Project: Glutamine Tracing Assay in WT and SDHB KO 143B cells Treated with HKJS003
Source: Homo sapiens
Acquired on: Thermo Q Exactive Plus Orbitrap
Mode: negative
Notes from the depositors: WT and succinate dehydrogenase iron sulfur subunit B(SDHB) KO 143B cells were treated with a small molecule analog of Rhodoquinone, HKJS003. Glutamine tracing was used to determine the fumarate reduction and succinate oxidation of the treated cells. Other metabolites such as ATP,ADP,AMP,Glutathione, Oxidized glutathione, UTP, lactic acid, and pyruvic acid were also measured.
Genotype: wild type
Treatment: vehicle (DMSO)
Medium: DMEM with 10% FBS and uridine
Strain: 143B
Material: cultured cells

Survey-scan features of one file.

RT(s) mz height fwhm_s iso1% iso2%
497 315.122 5.2e4 4 - -
497 241.121 5.2e4 4 - -
498 361.073 1.4e5 10 - -
499 152.062 4.2e5 14 - -
499 124.003 4.0e5 4 - -
499 191.060 3.8e5 4 - -
499 787.118 3.4e5 10 - -
499 815.183 2.7e5 10 - -
499 103.034 2.5e5 20 - -
499 103.047 2.2e5 13 - -
499 124.000 2.2e5 17 - -
499 191.019 2.1e5 18 - -
499 150.078 2.1e5 16 - -
499 153.076 1.9e5 14 - -
499 132.041 1.9e5 8 - -
499 514.153 1.8e5 10 51 52
499 343.109 1.7e5 16 - -
499 105.063 1.7e5 11 - -
499 103.998 1.3e5 47 - -
499 149.068 1.2e5 8 - -
499 195.033 1.2e5 7 - -
499 452.137 1.1e5 16 15 -
499 257.240 1.0e5 51 - -
499 424.072 9.2e4 8 - -
499 137.986 8.9e4 26 - -
499 236.078 8.7e4 4 - -
499 255.240 8.4e4 6 - -
499 698.080 8.0e4 8 - -
499 251.096 6.0e4 4 - -
499 250.026 5.2e4 6 - -
500 125.003 3.0e5 14 - -
500 192.052 1.7e5 14 - -
500 147.055 1.5e5 11 - -
500 507.151 1.1e5 14 18 -
500 437.117 1.1e5 14 15 -
500 153.091 1.1e5 6 - -
500 220.060 1.0e5 14 - -
500 73.568 8.1e4 10 - -
500 282.252 8.0e4 7 - -
500 266.089 6.8e4 10 - -
